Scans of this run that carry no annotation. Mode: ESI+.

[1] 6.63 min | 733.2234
731.6077/56;730.5375/52;724.5278/16;590.5271/4;589.5193/86;361.2713/8;185.0759/9;184.0734/100

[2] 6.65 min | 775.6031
757.5364/8;634.5287/46;633.5240/6;509.2863/7;508.2837/5;391.2818/40;390.2783/56;386.2784/98;385.2751/100;292.3004/5

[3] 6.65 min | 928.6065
928.6110/4;775.5424/100;734.5698/20;634.5275/24;391.2800/24;390.2772/28;386.2776/83;385.2751/71;292.3010/6;184.0738/4

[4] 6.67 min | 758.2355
754.5381/47;613.5190/100;327.2913/13;184.0728/9

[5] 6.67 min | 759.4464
757.6230/10;754.5410/57;613.5202/100;327.2911/10;185.0761/9;184.0732/80

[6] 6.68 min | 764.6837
762.1827/6;759.5751/91;758.5716/14;754.5396/9;623.5044/8;613.5183/18;187.0811/10;186.0778/43;185.0765/45;184.0732/100

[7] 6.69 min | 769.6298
628.5392/100;627.5345/47;185.0764/9;184.0732/72

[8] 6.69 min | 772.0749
769.5933/100;760.5798/6;628.5367/41;627.5308/5;184.0734/20

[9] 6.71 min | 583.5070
583.5065/100;484.2794/35;279.2670/14;269.2255/2;203.1780/1

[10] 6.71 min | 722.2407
583.5059/100;484.2796/15;279.2678/13

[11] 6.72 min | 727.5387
727.5401/100;722.5082/4;586.5237/33;585.5199/4;583.5067/20;484.2798/3;367.2709/2;366.2672/6;365.2632/6;364.2780/9;363.2796/11;362.2779/10;361.2738/5;338.2764/2

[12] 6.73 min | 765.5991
765.5912/52;750.5444/4;609.5239/14;390.2764/22;387.2895/100;364.2617/29;361.2737/34;292.3009/9;279.2681/7;266.2845/14;184.0731/5

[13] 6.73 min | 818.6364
760.5851/100;184.0730/19

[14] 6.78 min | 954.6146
954.6149/26;794.6052/58;760.5856/100;653.5419/7;184.0728/19

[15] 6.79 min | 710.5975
710.5967/23;609.5228/100;538.5219/8;520.5101/60;502.4969/8;282.2794/8;279.2665/5;264.2678/50;252.2685/4

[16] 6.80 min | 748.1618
733.6181/100;726.5409/26;585.5262/5;390.2779/6;337.2708/12;184.0725/50

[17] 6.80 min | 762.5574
760.1814/8;748.5856/6;733.6229/23;726.5437/6;621.5242/25;508.2818/6;385.2741/97;378.2776/43;186.0769/12;185.0761/30;184.0731/100

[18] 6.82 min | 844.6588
844.6557/17;834.6011/100;786.6012/84;184.0726/29

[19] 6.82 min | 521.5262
503.4960/11;491.4920/4;283.2800/19;282.2786/11;265.2716/100;265.2380/4;264.2667/97;253.2729/10;252.2701/10

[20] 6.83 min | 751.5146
733.5360/6;729.5560/8;718.5411/37;610.5279/41;609.5219/4;577.5181/100;391.2788/30;390.2761/34;388.2919/32;387.2884/26;365.2639/9;364.2581/14;362.2767/55;361.2724/53

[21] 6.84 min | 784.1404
776.5627/90;635.5415/21;390.2770/31;387.2898/100;184.0722/7

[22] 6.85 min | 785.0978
783.5794/18;776.6058/15;776.5560/100;635.5388/18;390.2750/26;387.2882/66;184.0724/37

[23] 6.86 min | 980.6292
980.6285/21;862.6329/55;860.6205/19;806.6067/20;806.5714/11;786.6017/100;784.5828/5;776.5767/6;184.0723/27

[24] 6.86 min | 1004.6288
1004.6332/17;980.6281/17;862.6360/24;860.6199/12;810.6001/59;806.6085/16;786.6017/100;184.0725/22

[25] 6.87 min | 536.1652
536.1685/100;519.1310/36;503.1049/42;415.0526/5;415.0291/23;359.0257/10;341.0161/18;326.9652/11;299.0597/41;281.0505/63;223.0582/6;221.0822/5;149.0443/19;147.0645/25

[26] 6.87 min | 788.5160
786.1156/11;186.0769/17;185.0752/41;184.0725/100

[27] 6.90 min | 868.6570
868.6537/20;832.5848/44;824.6146/4;810.6025/100;773.5099/8;649.5166/8;184.0720/16

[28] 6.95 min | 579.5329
579.5353/100;577.7213/2;445.3682/27;417.3737/4;307.3040/2;253.2540/10;193.0880/3;139.0758/1

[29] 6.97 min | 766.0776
764.5598/100;714.5396/5;623.5392/16;388.2912/8;387.2891/56;378.2760/20

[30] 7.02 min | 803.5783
796.5974/67;745.5910/82;744.5884/8;655.5573/100;654.5547/15;653.5499/9;604.5372/24;603.5372/4;184.0728/21

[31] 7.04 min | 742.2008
732.5564/80;720.5870/50;591.5357/100;184.0736/16

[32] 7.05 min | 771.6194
745.5905/7;630.5529/100;629.5482/12;628.5380/4;604.5394/24;184.0737/9

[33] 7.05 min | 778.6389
771.5779/74;720.5920/60;637.5513/31;630.5536/100;629.5508/10;628.5399/5;394.3002/7;393.2966/14;392.2926/11;388.2939/5;387.2817/22;386.2783/31;385.2735/19;184.0731/15

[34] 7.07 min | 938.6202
938.6140/31;816.6231/49;816.5609/100;815.6323/4;802.6251/18;773.5098/9;758.5709/19;757.5115/5;744.5911/86;675.5377/14;603.5338/11;184.0735/15

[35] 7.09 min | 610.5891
610.5881/100;575.4943/11;534.5237/35;516.5137/5;338.2769/4;312.2623/4;282.2801/12;264.2697/89;252.2699/9;59.0639/28

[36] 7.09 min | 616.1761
616.1758/14;610.5881/100;593.5102/6;575.4907/13;534.5222/16;338.2783/5;312.2639/5;264.2686/18

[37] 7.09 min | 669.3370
632.6058/8;632.5254/22;616.1807/36;615.4863/10;610.5897/100;610.5233/7;597.4887/18;593.5122/7;575.4919/25;557.1569/10;534.5266/23;361.2755/7;313.2665/12;311.2588/46

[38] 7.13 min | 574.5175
574.5110/100;561.5217/31;512.3118/3;279.2661/2

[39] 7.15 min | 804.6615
800.6168/100;746.6047/72;663.5333/4;635.5392/5;184.0730/44

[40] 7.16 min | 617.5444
617.5529/34;508.2833/100

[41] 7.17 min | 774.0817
759.6391/84;741.6197/4;618.5531/10;184.0736/100

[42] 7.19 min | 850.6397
850.6322/100;834.6048/61;814.6249/8;790.5056/5;776.5579/19;775.5259/4;651.5305/4;392.2931/3;385.2752/5;184.0731/20

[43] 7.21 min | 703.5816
629.5470/100;562.5258/63;393.2957/25;392.2913/23;391.2802/28;390.2764/30;365.2639/20;364.2606/24;340.2918/55;339.2887/50;314.2768/54;313.2732/60;312.2612/39;311.2581/44

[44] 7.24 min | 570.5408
570.5436/100;552.5321/17;313.2650/8;286.2766/40;268.2677/9

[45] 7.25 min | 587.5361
587.5410/100;570.5472/67;552.5603/3;552.5253/14;535.4575/5;313.2744/3;305.2881/4;286.2731/41;268.2686/7

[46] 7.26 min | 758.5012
684.5566/18;667.5315/10;617.5512/100;387.2902/4;337.2749/7;184.0729/45

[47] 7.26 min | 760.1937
758.5738/100;618.5527/6;617.5490/51;184.0727/45

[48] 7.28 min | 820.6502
788.6180/17;762.6017/100;184.0731/39

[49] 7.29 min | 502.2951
502.2945/17;484.3162/18;484.2815/100;361.2743/29;330.2787/9;269.2328/4;203.1734/6

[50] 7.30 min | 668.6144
639.5627/32;639.4937/91;611.5360/100;599.5037/75;579.5319/78;579.4987/4;484.2662/7;311.2923/13;307.2970/14;283.2612/9

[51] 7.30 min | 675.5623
675.5570/9;668.5973/100;668.5302/10;639.5673/16;639.5275/7;639.4921/30;611.5358/38;599.4987/28;579.5360/26;311.2949/13;307.2965/9;283.2635/13

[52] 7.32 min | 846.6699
846.6700/21;811.6674/10;788.6163/100;184.0727/19

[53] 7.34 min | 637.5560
637.5562/100;619.5453/2;602.5104/6;601.5352/2;596.5562/2;596.5251/6;561.4877/20;523.4716/29;339.2879/2;337.2752/7;313.2739/3;311.2514/2;307.3001/10;299.2581/9

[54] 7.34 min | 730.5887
690.5425/63;637.5551/100;589.5511/78;523.4717/20;394.3010/11;393.2971/18;392.2917/25;378.2794/14;339.2818/25;338.2787/38;337.2739/24;313.2748/29;307.3005/12;299.2580/21

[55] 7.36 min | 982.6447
982.6453/36;833.6511/23;814.6323/6;788.6164/100;774.5765/6;650.5829/4;184.0735/9

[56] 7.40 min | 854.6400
854.6406/29;815.6377/100;796.5840/19;655.5665/15;184.0732/20

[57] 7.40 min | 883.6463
854.6429/100;825.6154/4;815.6379/99;796.5922/63;655.5660/62

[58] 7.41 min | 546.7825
427.0042/5;371.0521/77;353.0405/12;329.0125/30;310.9984/16;295.0042/6;268.9489/20;195.0364/100;184.8519/5;152.9877/5

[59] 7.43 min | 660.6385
660.6388/35;643.5283/100;625.5175/50;622.5410/14;605.5509/74;587.5022/23;549.4905/19;363.2904/46;339.2903/12;337.2738/64;325.2770/9;314.2770/15;313.2733/13;311.2581/11

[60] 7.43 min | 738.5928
738.5991/7;660.6388/31;660.5516/100;643.5281/65;625.5200/44;605.5522/20;587.5068/8;363.2903/31;337.2746/46;314.2787/9;313.2741/9;311.2549/7;308.2939/7;289.2508/8

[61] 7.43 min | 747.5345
606.5541/100;605.5516/85;184.0728/4

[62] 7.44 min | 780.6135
778.5756/100;639.5710/59;637.5538/14;606.5497/5;393.2935/5;392.2927/25;391.3214/6;389.2959/8;388.2933/10;387.2895/60;184.0725/5

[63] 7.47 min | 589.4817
589.4797/100;549.5406/11;549.4873/88;264.2684/5

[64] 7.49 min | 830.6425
830.6450/39;772.5886/53;631.5657/100

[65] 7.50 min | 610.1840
610.1847/100;575.5035/31;574.5559/7;415.0385/4;400.9846/4;355.0707/49;339.2908/14;337.2749/8;313.2742/9;311.2591/13;281.0512/6;266.9988/6;221.0836/8;217.0177/8

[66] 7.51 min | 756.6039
725.5648/65;638.6083/100;615.5696/39;610.1831/35;575.5056/11;483.3677/23;393.2955/9;365.2976/14;364.2943/17;363.2886/9;355.0747/9;311.2939/14;283.2634/12;184.0728/18

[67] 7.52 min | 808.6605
799.6648/100;799.5852/6;792.5898/7;790.6584/8;749.5052/6;658.5807/9;628.6039/4;184.0731/38

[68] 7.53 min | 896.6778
896.6793/19;860.6125/100;838.6319/54;817.6421/41;808.5867/17;802.6324/22;801.5422/12;799.6638/5;677.5471/14;184.0725/10

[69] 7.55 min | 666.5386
663.4525/4;610.4001/15;609.3984/5;607.3917/15;554.3391/10;553.3339/6;551.3286/41;498.2757/8;497.2724/8;495.2665/100;439.2036/51;383.1412/21;327.0786/10

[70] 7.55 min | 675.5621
666.5132/100;666.4441/9;610.3997/20;609.3943/5;554.3376/16;553.3333/9;551.3290/8;498.2740/16;497.2714/14;496.2647/5;495.2644/20;441.2088/6;439.1989/7

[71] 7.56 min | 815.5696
813.0491/5;721.5072/100;185.0757/10;184.0728/62

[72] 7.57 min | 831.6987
831.6904/13;815.6358/100;184.0728/25

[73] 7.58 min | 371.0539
371.0550/15;337.2738/100;195.0353/21

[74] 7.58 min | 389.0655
389.0654/5;371.0539/25;337.2742/20;195.0354/100;116.9675/11

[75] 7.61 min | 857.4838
857.4835/100;822.6402/50;814.6329/18;763.5771/3;681.5767/8;195.0356/61;184.0727/4

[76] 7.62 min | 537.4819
537.4876/12;429.3729/100;205.1217/5;191.1075/4;165.0905/16

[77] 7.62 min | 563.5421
537.4883/21;429.3711/100;307.2979/6;265.2708/4;264.2729/4

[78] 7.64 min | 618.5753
607.3915/19;601.5195/100;551.3307/8;495.2648/16;439.2053/5

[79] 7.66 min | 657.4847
657.4891/68;638.5630/44;621.5382/21;603.5269/100;602.5207/6;341.2974/18;340.2921/27;339.2852/31;338.2770/27;337.2734/15

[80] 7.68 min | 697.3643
697.3646/9;691.5271/100;677.5604/39;669.5423/15;660.5311/5;600.5070/6;380.2897/8;379.2855/8

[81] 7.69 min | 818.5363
799.6695/100;799.5997/9;780.5906/15;760.5868/27;658.5837/27;389.3068/6;184.0733/30

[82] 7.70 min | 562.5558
562.5602/100;544.5692/7;298.3175/3;282.2779/11;278.2844/5;264.2689/65;252.2671/4;57.0758/3

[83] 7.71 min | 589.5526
589.5523/100;587.6809/3;587.6624/4;571.5461/2;562.5924/3;562.5601/31;562.4359/7;307.3018/16;282.2907/6;264.2701/38;252.2708/4;250.2552/8;247.2446/4;135.1147/2

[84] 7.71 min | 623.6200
623.6180/20;620.5989/45;620.5355/100;602.5889/13;602.5239/60;590.5936/5;589.5513/37;589.5147/12;562.5598/10;363.2905/5;314.2801/5;264.2691/26;252.2697/5;59.0633/5

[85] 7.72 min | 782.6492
641.5869/100;626.5858/15;620.5958/9;620.5335/4;602.5868/18;390.3079/6;264.2686/10;184.0733/31

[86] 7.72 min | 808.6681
808.6632/100;804.5932/40;782.5809/39;746.6055/5;667.6044/3;646.6104/5;641.5839/12;630.6191/3;628.6017/16;602.5881/2;420.3257/3;385.2745/6;264.2683/9;184.0731/12

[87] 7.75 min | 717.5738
717.5775/11;676.5490/100;659.5287/15;616.1749/18;599.4977/17;571.4725/9;407.3153/8;405.3000/6;381.2995/15;379.2835/38;377.2728/8

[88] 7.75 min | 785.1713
756.5855/100;676.5521/15;615.5698/9;393.3380/6;392.2939/9;390.2770/8;367.3204/18;365.3036/16;339.2907/5;184.0721/6

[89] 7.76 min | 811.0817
809.5721/10;787.6698/21;751.5793/38;750.5757/100;669.5813/5;627.5858/18;626.5851/67;617.1797/9;184.0724/29

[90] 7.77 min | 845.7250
835.6666/100;787.6677/40;787.5948/4;776.5943/49;652.6001/38;184.0728/11

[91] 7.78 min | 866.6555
866.6643/100;863.9142/1;845.6871/5;835.6670/9;808.5866/3;787.6691/13;787.6098/4;776.5939/4;652.6009/2;184.0730/17

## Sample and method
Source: Rattus norvegicus
Preparation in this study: Lipid extraction from supraspinatus muscle.
Health: rotator cuff tear
Time: 30 days after surgery
Material: supraspinatus muscle
Setting: left shoulder
Project: Metabolomics Workbench ST000666 - GNPS - Rat Rotator Cuff Lipidomics
Tags: Metabolomics Workbench, ST000666, MS analysis
